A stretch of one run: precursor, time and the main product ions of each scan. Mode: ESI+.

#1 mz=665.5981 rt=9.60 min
- LARGE [15-100%]: 381.3905, 383.3992, 384.3249, 401.3496, 630.4857, 647.6420
- SMALL [0-15%]: 81.0709, 100.1143, 145.1043, 231.1715, 293.2086, 294.2184, 337.2719, 338.2932, 353.2351, 353.2860, 355.3027, 364.3678, 366.3748, 367.2422, 367.3016, 368.2556, 383.4183, 407.3675, 411.3636, 629.6119, 647.4535, 647.5547

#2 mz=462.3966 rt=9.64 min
- LARGE [15-100%]: 247.0651, 381.3498, 427.2494, 427.3543, 445.3209, 445.3490
- SMALL [0-15%]: 81.0711, 95.0879, 105.0685, 123.1180, 133.1103, 147.1181, 159.1176, 179.0011, 213.1433, 241.2031, 245.1567, 273.2583, 281.0499, 324.9846, 341.0091, 399.3635, 409.3452, 426.3410, 427.2831, 427.3794, 429.0927, 429.1146

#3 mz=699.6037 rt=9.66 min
- LARGE [15-100%]: 382.3083, 384.3220, 401.3525, 421.3705, 663.5609, 663.5919, 664.5899, 681.5332, 681.5755, 681.6143, 699.5958
- SMALL [0-15%]: 86.0994, 105.0695, 132.1015, 143.0924, 147.1256, 175.1477, 336.3000, 355.2957, 399.3415, 417.3676, 586.4167, 627.5333, 645.5877, 663.6555, 664.5080, 681.4800, 682.5368

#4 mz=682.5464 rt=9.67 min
- LARGE [15-100%]: 382.3876, 646.6339, 664.6395, 665.5199
- SMALL [0-15%]: 86.0968, 100.1120, 217.1546, 364.3589, 365.3625, 381.3841, 383.2386, 421.3789, 449.3750, 566.4546

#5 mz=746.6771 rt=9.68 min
- LARGE [15-100%]: 384.3259, 401.3532, 665.5980, 683.6058, 701.6227, 723.6010
- SMALL [0-15%]: 355.3109, 584.4902, 693.6132, 693.6432, 711.5850, 728.5364, 746.6877

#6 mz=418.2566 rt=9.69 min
- LARGE [15-100%]: 46.0708, 101.0602, 111.0466, 129.0553, 183.1059, 201.1141, 329.1638, 400.3145, 401.2163, 401.3461
- SMALL [0-15%]: 46.0647, 83.0502, 191.1089, 255.1566

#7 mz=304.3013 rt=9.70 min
- LARGE [15-100%]: 91.0557, 212.2379, 304.3005
- SMALL [0-15%]: 58.0704, 65.0419, 69.0710, 80.0496, 212.2251, 220.1699

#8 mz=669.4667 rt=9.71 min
- LARGE [15-100%]: 634.5219, 669.4673
- SMALL [0-15%]: 81.0739, 86.1000, 105.0717, 121.0990, 125.0917, 147.1111, 203.1443, 204.1403, 225.1586, 227.1297, 316.2249, 333.2009, 333.2183, 339.3009, 340.2838, 386.3445, 387.3474, 390.1336, 403.3678, 409.3497, 539.4124, 616.4600, 616.4968, 651.5965, 652.4951, 652.5408

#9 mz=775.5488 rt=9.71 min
- LARGE [15-100%]: 74.0982, 135.1205, 384.3342, 495.3707, 665.5750, 666.5929, 715.5028, 722.5701, 730.6569, 740.5652, 757.5682, 758.6299
- SMALL [0-15%]: 100.1140, 105.0671, 122.1075, 149.1300, 184.0760, 384.3094, 385.3318, 413.3698, 722.5409, 740.5325

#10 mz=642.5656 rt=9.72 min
- LARGE [15-100%]: 105.0703, 579.5034, 625.4108
- SMALL [0-15%]: 99.0806, 103.0548, 121.0662, 129.0576, 227.1320, 239.2308, 263.2368, 313.2778, 339.2986, 367.2838, 385.2843, 385.3051, 505.3532, 519.3127, 589.4783, 606.5534, 607.4088, 607.4735, 607.5011, 624.5739, 625.4633, 625.5078, 626.3958, 642.5743

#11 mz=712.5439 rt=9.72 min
- LARGE [15-100%]: 676.5928, 677.5342, 694.5970
- SMALL [0-15%]: 71.0876, 81.0670, 83.0886, 105.0723, 279.1944, 282.2750, 313.2651, 349.3073, 423.3678, 436.3426, 440.3778, 532.4711, 550.4860, 635.4879, 645.6133, 645.6312, 658.5651, 659.4959, 667.6343, 677.5016, 681.6815, 694.5153, 695.5361, 695.5961, 712.5418

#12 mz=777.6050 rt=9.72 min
- LARGE [15-100%]: 149.0966, 355.0605, 666.5854, 724.5590, 742.5718, 759.5684, 760.5625
- SMALL [0-15%]: 107.0820, 109.1054, 282.2305, 301.1402, 742.5236

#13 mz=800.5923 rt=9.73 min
- LARGE [15-100%]: 401.3569, 461.3254, 665.5930, 800.5867
- SMALL [0-15%]: 122.0944, 159.1159, 295.1893, 355.2934, 384.3218, 384.3343, 423.3456, 443.3164, 479.3168, 683.5922, 683.6244, 701.6052, 701.6334, 715.5073, 715.5469, 733.5154, 733.5436, 747.5928, 765.5059, 765.5526, 765.5790, 783.4963, 783.5292, 783.5470

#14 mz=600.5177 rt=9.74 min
- LARGE [15-100%]: 292.2672, 547.4688, 564.5287, 582.5438
- SMALL [0-15%]: 93.0734, 94.0667, 97.0993, 145.1103, 149.1328, 159.1221, 177.1660, 264.2713, 274.2088, 275.2412, 280.2715, 293.2498, 310.2786, 348.2943, 364.3356, 395.3346, 397.3472, 534.4928, 534.5198, 546.4740, 546.4938, 564.4653, 565.4531, 582.4988

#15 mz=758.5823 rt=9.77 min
- LARGE [15-100%]: 231.1710, 566.4484, 679.5309, 679.5593, 704.6404
- SMALL [0-15%]: 80.0501, 275.1754, 338.3443, 344.2542, 356.2937, 385.3348, 402.3440, 411.3623, 420.3096, 421.3740, 449.3791, 467.3849, 552.5063, 580.4659, 722.6542, 758.5831

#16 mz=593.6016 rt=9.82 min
- LARGE [15-100%]: 256.2635, 282.2819, 312.3267
- SMALL [0-15%]: 81.0703, 95.0872, 97.1009, 231.2062, 247.2463, 338.3379, 575.4800

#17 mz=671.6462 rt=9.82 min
- LARGE [15-100%]: 360.3243
- SMALL [0-15%]: 333.2016, 334.3076, 636.5219, 671.6539

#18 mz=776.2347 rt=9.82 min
- LARGE [15-100%]: 223.0630, 267.0013, 281.0511, 341.0180, 355.0704, 371.1012, 429.0886, 445.1214, 503.1034, 776.2321
- SMALL [0-15%]: 73.0486, 147.0667, 149.0479, 207.0322, 221.0823, 297.0795, 338.3479, 360.3312, 369.9428, 389.1182, 415.0459, 430.0950, 519.1347, 519.1544, 741.1577, 741.2137, 741.5610, 759.6141

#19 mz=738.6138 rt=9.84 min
- LARGE [15-100%]: 86.0977, 245.1873, 312.3272, 421.3735, 427.3565, 449.3745, 580.4676, 693.5490, 721.5815, 738.6028
- SMALL [0-15%]: 132.1033, 199.1839, 358.2744, 403.3705, 409.3437, 463.3974, 466.3900, 466.4099, 467.3870, 534.4755, 562.4580, 665.5328, 665.5789, 703.4193, 703.5269, 703.5499, 703.5841, 720.5856

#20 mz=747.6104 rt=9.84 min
- LARGE [15-100%]: 384.3293, 385.3304, 402.3508, 666.6035, 702.6202, 747.6118
- SMALL [0-15%]: 131.0796, 356.3031, 401.3530, 427.3607, 665.5914, 665.6252, 666.5666, 683.5870, 684.5647, 684.6025, 684.6322, 694.6402, 701.6026, 701.6279, 702.5933, 729.6075, 729.6609, 730.6475

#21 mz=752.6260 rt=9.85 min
- LARGE [15-100%]: 245.1869, 693.5476, 752.6245
- SMALL [0-15%]: 86.0983, 199.1864, 245.2067, 338.3480, 358.2646, 384.3041, 384.3283, 401.3522, 415.3539, 421.3810, 423.3600, 440.3747, 449.3737, 449.4074, 466.3972, 467.3920, 534.4612, 580.4723, 665.5596, 665.6008, 675.5493, 693.5736, 699.5698, 717.5295, 746.5815

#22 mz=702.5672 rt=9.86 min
- LARGE [15-100%]: 384.3280, 385.3305, 402.3574, 666.6016, 684.6119
- SMALL [0-15%]: 105.0711, 131.0870, 355.3012, 356.3050, 386.3413, 401.3552, 667.6115, 685.6241

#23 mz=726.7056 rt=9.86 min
- LARGE [15-100%]: 381.3857, 645.6304, 663.6446, 681.6414
- SMALL [0-15%]: 100.1132, 312.3282, 319.2998, 355.3045, 356.3110, 364.3537, 384.3214, 385.3336, 386.3399, 397.3515, 425.3528, 666.5967, 667.6027, 673.5736, 690.5750, 690.6282, 691.5051, 691.5806, 691.6382, 702.6308, 708.5642, 708.6206, 709.6008, 726.6962

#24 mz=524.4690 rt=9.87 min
- LARGE [15-100%]: 121.0976, 125.0951, 139.1106, 163.1454, 351.2462, 470.3985, 489.3927, 489.4207, 507.4715
- SMALL [0-15%]: 83.0869, 95.0863, 240.2302

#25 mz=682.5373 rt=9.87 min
- LARGE [15-100%]: 382.3851, 646.6302, 664.6410
- SMALL [0-15%]: 100.1128, 364.3573, 365.3603, 381.3831

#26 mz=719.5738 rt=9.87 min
- LARGE [15-100%]: 384.3280, 385.3319, 402.3564, 666.6014, 684.6112, 702.6238
- SMALL [0-15%]: 355.3004, 356.2995, 401.3553, 719.5682

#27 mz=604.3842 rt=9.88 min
- LARGE [15-100%]: 87.0439, 163.0759, 177.1272, 207.1013, 263.1617, 475.2341, 475.2649, 587.5097, 604.3784
- SMALL [0-15%]: 83.0817, 89.0633, 95.0828, 130.0667, 219.1447, 395.3680, 569.4480, 586.4252

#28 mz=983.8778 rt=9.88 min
- LARGE [15-100%]: 665.5981, 983.8721
- SMALL [0-15%]: 384.3268, 401.3554, 683.6248, 947.8231, 947.8557, 965.8472, 965.8685

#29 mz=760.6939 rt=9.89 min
- LARGE [15-100%]: 384.3268, 401.3560, 665.5982, 683.6091, 701.6175
- SMALL [0-15%]: 269.1892, 353.2992, 355.3041, 385.3297, 386.3557, 665.6662, 666.5969, 725.5841, 743.5452, 743.6038, 760.6897

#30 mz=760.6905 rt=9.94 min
- LARGE [15-100%]: 384.3267, 401.3549, 665.5983, 683.6095, 701.6224
- SMALL [0-15%]: 355.2968, 702.6071, 725.5675

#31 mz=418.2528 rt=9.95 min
- LARGE [15-100%]: 46.0680, 101.0615, 111.0442, 129.0564, 183.0979, 201.1131, 311.1488, 329.1703, 401.2200
- SMALL [0-15%]: 55.0559, 80.0527, 83.0510, 95.0889, 146.0911, 170.0967, 237.2132

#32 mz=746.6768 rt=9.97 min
- LARGE [15-100%]: 384.3269, 401.3546, 665.5969, 683.6100, 701.6154
- SMALL [0-15%]: 355.3020, 364.3607, 381.3867, 645.5962, 645.6377, 669.6106, 683.5673, 683.6514, 693.6217, 729.6356, 746.6663

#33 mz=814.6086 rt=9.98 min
- LARGE [15-100%]: 443.3171, 461.3193, 729.5290, 747.5380, 814.6139
- SMALL [0-15%]: 151.1078, 196.0403, 384.4247, 461.3445, 561.4884, 634.5635, 761.5804

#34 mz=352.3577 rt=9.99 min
- LARGE [15-100%]: 97.1046, 212.0818, 282.1606, 352.3609
- SMALL [0-15%]: 43.0573, 55.0581, 57.0728, 69.0713, 71.0896, 74.0975, 79.0587, 89.0587, 91.0543, 95.0874, 97.0678, 107.0605, 107.0693, 109.1004, 121.1043, 133.0857, 137.1325, 149.1314, 163.1442, 261.2627

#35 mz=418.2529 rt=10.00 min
- LARGE [15-100%]: 46.0689, 83.0479, 101.0592, 111.0458, 129.0531, 201.1122, 329.1585, 401.2072, 401.2195
- SMALL [0-15%]: 43.0612, 55.0567, 81.0687, 95.0860, 135.0761, 255.1519

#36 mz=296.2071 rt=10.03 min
- LARGE [15-100%]: 45.0370, 57.0730, 73.0305, 89.0612, 101.0957, 133.0861, 145.1207, 149.0237, 177.1106, 195.1257, 251.1876, 279.1773
- SMALL [0-15%]: 41.0414, 43.0234, 55.0554, 59.0491, 67.0559, 81.0721, 102.1245, 105.0715, 145.1297

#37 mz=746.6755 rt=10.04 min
- LARGE [15-100%]: 384.3269, 401.3529, 665.5976, 683.6041, 701.6198, 723.5941
- SMALL [0-15%]: 355.3044, 385.3260, 402.3602, 566.4940, 666.6067, 669.5958, 683.6471, 684.6032, 693.5609, 693.6248, 702.6442, 728.5647

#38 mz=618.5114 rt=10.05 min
- LARGE [15-100%]: 80.0516, 109.0649, 135.1214, 147.1216, 186.0737, 187.1527, 201.1107, 383.3691, 393.3450, 395.3671, 401.2104, 411.3511, 600.4346, 600.5427
- SMALL [0-15%]: 81.0715, 95.0876, 121.1030, 133.1046, 205.1620

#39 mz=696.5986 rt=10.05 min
- LARGE [15-100%]: 262.2502, 449.4107, 477.4001, 633.6202, 643.5641, 660.5883, 661.5273, 678.5990, 679.4540
- SMALL [0-15%]: 80.0490, 95.0869, 109.1033, 117.0932, 119.0546, 133.0835, 157.1311, 217.1938, 255.2119, 276.2310, 381.3929, 426.3472, 545.4544, 567.3137, 625.5806, 660.6620, 661.4319, 661.5827, 679.5463

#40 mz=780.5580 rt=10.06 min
- LARGE [15-100%]: 681.6577, 780.5621
- SMALL [0-15%]: 81.0715, 95.0856, 122.0920, 305.2499, 381.3860, 412.3558, 485.3731, 645.6181, 645.6395, 696.5432, 696.5850, 727.5762, 727.6143, 745.5482, 745.5964, 745.6303, 762.5242, 762.6899, 763.5922

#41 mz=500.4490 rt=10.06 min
- LARGE [15-100%]: 109.1018, 121.1007, 123.1158, 271.2465, 423.3564, 429.4398, 465.4025, 465.4308, 482.4594
- SMALL [0-15%]: 59.0506, 83.0914, 105.0737, 107.0863, 149.0957, 238.2629

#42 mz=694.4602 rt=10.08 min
- LARGE [15-100%]: 603.3693, 621.3527, 621.3795, 676.5925, 677.4287, 677.4639
- SMALL [0-15%]: 79.0596, 101.0626, 135.1125, 163.1481, 321.2349, 509.2487, 565.2733, 565.3131, 565.3302, 658.5649, 658.6102, 659.5593, 677.5057

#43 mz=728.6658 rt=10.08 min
- LARGE [15-100%]: 384.3234, 401.3416, 401.3582, 665.5995, 683.6027, 683.6537, 728.6688
- SMALL [0-15%]: 100.1128, 131.0866, 383.3828, 429.3659, 540.4696, 647.5992, 647.6316, 647.6629, 669.6026, 710.5795, 710.6397

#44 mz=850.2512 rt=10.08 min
- LARGE [15-100%]: 266.9999, 281.0515, 341.0195, 355.0715, 371.1022, 429.0898, 445.1227, 850.2516
- SMALL [0-15%]: 73.0482, 147.0675, 207.0348, 221.0847, 223.0665, 297.0898, 339.0438, 359.0328, 389.1102, 415.0432, 463.1256, 503.1067, 519.1404, 577.1158, 815.2062, 815.5698

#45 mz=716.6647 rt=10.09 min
- LARGE [15-100%]: 358.3105, 384.3240, 401.3506, 639.5775, 657.5899, 716.6542
- SMALL [0-15%]: 105.0702, 355.3047, 375.3388, 382.3795, 640.5916, 681.5930, 681.6150, 698.6401, 699.6167

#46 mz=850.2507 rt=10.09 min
- LARGE [15-100%]: 281.0497, 341.0188, 355.0700, 371.0990, 429.0881, 445.1243, 850.2454
- SMALL [0-15%]: 73.0486, 207.0335, 221.0834, 223.0633, 266.9982, 297.0830, 356.0677, 358.3034, 358.3297, 384.3317, 415.0371, 463.1209, 503.1077, 519.1376, 577.1237, 639.5750, 815.1758, 815.2093, 815.2512, 815.6606

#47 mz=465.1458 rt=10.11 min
- LARGE [15-100%]: 73.0462, 74.0479, 147.0632, 149.0600, 342.0157, 343.0153, 344.0174, 430.3727, 432.0913, 448.1264
- SMALL [0-15%]: 81.0690, 83.0879, 93.0684, 95.0874, 107.0498, 119.0877, 135.1140, 149.0198, 165.0895, 181.0869, 210.0184, 237.2186, 325.9848, 327.9837, 327.9975, 429.4404, 432.0662, 432.1079

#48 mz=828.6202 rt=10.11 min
- LARGE [15-100%]: 443.3214, 461.3282, 743.5355, 761.5582
- SMALL [0-15%]: 125.0950, 149.0958, 265.1767, 293.2124, 301.2124, 319.2195, 337.2645, 349.2420, 407.3231, 425.3035, 465.3378, 479.3247, 479.3345, 491.3395, 619.5643, 725.5221, 729.5391, 743.5840, 761.5867, 779.5881, 793.5729, 793.6085, 810.5858, 810.7125

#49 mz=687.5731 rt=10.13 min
- LARGE [15-100%]: 321.2422, 383.3914, 384.3228, 386.3264, 387.3435, 402.3550, 579.4908, 597.5143, 615.5239, 620.5989, 647.6158, 651.5708, 669.5541, 669.6163, 687.5695
- SMALL [0-15%]: 109.0985, 275.2309, 341.0272, 355.2956, 367.3183, 382.3979, 384.2951, 579.5174, 615.5450, 665.5826, 665.6051, 665.6379, 670.5944

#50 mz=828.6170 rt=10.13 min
- LARGE [15-100%]: 461.3286, 743.5364, 828.6163
- SMALL [0-15%]: 125.0962, 155.1067, 167.1099, 219.1707, 237.1721, 265.1794, 301.2119, 319.2232, 319.2535, 355.3030, 384.3141, 384.3300, 389.2963, 401.3468, 407.3083, 425.3173, 443.3181, 479.3418, 607.5455, 665.6058, 725.5153, 743.5037, 761.5125, 761.5371, 761.5627

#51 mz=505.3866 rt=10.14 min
- LARGE [15-100%]: 95.0830, 487.4423

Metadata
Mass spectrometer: TripleTOF 5600
Study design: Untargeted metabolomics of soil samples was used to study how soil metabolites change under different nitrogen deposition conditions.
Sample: method: positive mode, TripleTOF 5600; run type: pooled QC
Project: Nitrogen deposition soil samples
